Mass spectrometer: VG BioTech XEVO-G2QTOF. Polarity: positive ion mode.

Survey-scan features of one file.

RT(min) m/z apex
8.64 169.977 3.5e2
8.64 186.981 3.4e2
8.64 113.964 3.6e2
8.64 128.953 2.6e2
8.65 199.990 3.4e2
8.65 130.005 2.8e2
8.65 139.993 2.6e2
8.66 113.016 3.3e2
8.66 100.510 2.8e2
8.67 131.533 2.8e2
8.67 195.994 2.9e2
8.68 199.172 2.8e2
8.68 139.988 4.0e2
8.68 186.982 3.3e2
8.68 158.005 3.3e2
8.68 182.960 2.6e2
8.68 130.007 3.1e2
8.69 171.153 2.8e2
8.69 110.521 4.0e2
8.69 223.989 2.9e2
8.70 110.523 2.8e2
8.70 154.989 4.2e2
8.70 199.987 2.9e2
8.71 111.116 3.5e2
8.71 158.002 4.1e2
8.71 186.982 4.2e2
8.72 199.992 2.6e2
8.72 141.959 5.0e2
8.72 219.177 2.8e2
8.73 113.017 3.5e2
8.74 223.988 3.0e2
8.74 154.991 4.1e2
8.75 130.968 3.5e2
8.76 137.988 2.7e2
8.76 110.521 3.4e2
8.76 159.964 3.0e2
8.76 158.006 3.5e2
8.77 199.992 3.3e2
8.77 182.985 6.0e2
8.78 130.966 5.1e2
8.78 186.979 2.9e2
8.78 201.975 3.0e2
8.79 182.983 5.4e2
8.79 112.518 3.3e2
8.80 110.522 3.3e2
8.80 199.991 2.7e2
8.81 182.983 5.0e2
8.82 171.148 3.4e2
8.82 186.983 2.9e2
8.82 113.964 3.3e2
8.83 199.989 3.3e2
8.83 182.986 6.5e2
8.83 154.990 4.5e2
8.83 157.999 3.3e2
8.83 186.979 3.0e2
8.85 158.005 3.5e2
8.86 181.122 3.0e2
8.87 184.984 6.1e2
8.87 110.522 3.9e2
8.88 213.148 3.4e2
8.88 128.950 3.1e2
8.88 109.022 2.6e2
8.88 171.152 4.4e2
8.88 113.016 4.6e2
8.88 140.994 3.0e2
8.89 141.959 5.2e2
8.89 141.956 4.3e2
8.89 213.152 2.7e2
8.91 154.991 3.2e2
8.91 113.963 3.1e2
8.92 139.988 5.5e2
8.92 186.981 3.6e2
8.92 182.963 3.0e2
8.93 113.015 4.6e2
8.93 158.004 2.8e2
8.93 241.881 2.8e2
8.94 182.987 3.9e2
8.94 171.147 3.9e2
8.95 137.985 2.6e2
8.95 169.979 3.8e2
8.95 154.990 3.9e2
8.95 223.989 2.9e2
8.96 186.984 4.0e2
8.96 113.963 3.1e2
8.96 128.951 2.8e2
8.96 130.007 2.7e2
8.96 100.511 2.6e2
8.96 113.017 4.5e2
8.96 140.994 3.5e2
8.97 199.990 2.8e2
8.98 368.297 3.7e2
8.98 112.517 2.9e2
8.99 375.212 3.0e2
8.99 186.982 4.8e2
9.00 128.951 3.6e2
9.00 130.966 4.1e2
9.00 139.987 4.1e2
9.00 114.016 2.7e2
9.01 113.020 3.4e2
9.02 154.992 2.8e2
9.02 139.987 5.9e2
9.02 182.982 5.1e2
9.03 112.518 4.1e2
9.03 110.522 2.8e2
9.05 182.963 2.8e2
9.05 518.329 2.6e2
9.05 182.986 5.5e2
9.05 141.958 4.8e2
9.05 186.979 3.2e2
9.05 131.534 3.1e2
9.06 110.524 3.2e2
9.06 223.988 3.1e2
9.07 171.151 2.7e2
9.07 199.988 2.8e2
9.08 158.002 3.1e2
9.09 182.962 3.7e2
9.09 140.996 2.8e2
9.09 141.983 2.7e2
9.09 154.990 4.0e2
9.10 113.017 5.0e2
9.11 141.958 5.0e2
9.11 169.977 2.6e2
9.11 130.966 3.8e2
9.12 184.982 5.4e2
9.12 184.991 4.3e2
9.13 141.985 2.9e2
9.13 149.986 2.9e2
9.15 186.980 4.3e2
9.15 199.991 2.9e2
9.15 110.521 3.0e2
9.16 154.989 2.8e2
9.16 143.957 2.7e2
9.18 186.981 3.5e2
9.18 154.990 4.2e2
9.18 112.518 3.8e2
9.19 113.963 3.0e2
9.21 139.987 5.6e2
9.21 158.001 2.9e2
9.21 171.147 2.7e2
9.22 154.987 3.3e2
9.22 186.983 4.1e2
9.22 186.978 4.2e2
9.23 223.987 3.0e2
9.25 110.520 3.7e2
9.25 186.983 3.5e2
9.25 171.147 2.8e2
9.25 140.995 2.7e2
9.25 186.979 2.7e2
9.26 141.958 5.5e2
9.26 154.988 3.4e2
9.28 186.980 3.9e2
9.28 110.520 3.7e2
9.28 186.983 4.2e2
9.28 141.985 2.7e2
9.29 113.016 4.7e2
9.29 143.959 2.9e2
9.29 141.983 3.5e2
9.29 182.964 2.8e2
9.29 154.989 3.0e2
9.30 171.149 2.9e2
9.31 110.522 3.3e2
9.31 137.987 3.2e2
9.31 109.023 2.8e2
9.31 186.984 4.8e2
9.32 100.511 2.8e2
9.32 113.963 3.2e2
9.35 182.988 3.4e2
9.35 112.518 4.5e2
9.36 182.963 2.6e2
9.36 141.959 4.4e2
9.37 182.985 3.8e2
9.37 223.986 3.1e2
9.37 171.148 2.6e2
9.37 186.986 2.6e2
9.37 154.990 3.6e2
9.37 195.995 3.0e2
9.37 182.959 2.6e2
9.39 140.995 3.9e2
9.39 186.981 4.5e2
9.40 223.986 2.8e2
9.40 110.521 3.3e2
9.40 143.960 2.6e2
9.40 113.964 2.8e2
9.41 154.993 3.5e2
9.42 201.205 3.1e2
9.42 182.964 2.7e2
9.43 186.953 3.5e2
9.43 141.983 2.8e2
9.43 186.983 4.2e2
9.43 131.535 2.7e2
9.44 201.204 2.7e2
9.44 112.518 3.9e2
9.44 130.966 3.3e2
9.44 109.523 2.9e2
9.44 140.999 3.1e2
9.44 158.004 2.6e2
9.44 186.981 4.0e2
9.45 110.521 3.0e2
9.46 113.017 5.4e2
9.46 156.988 2.7e2
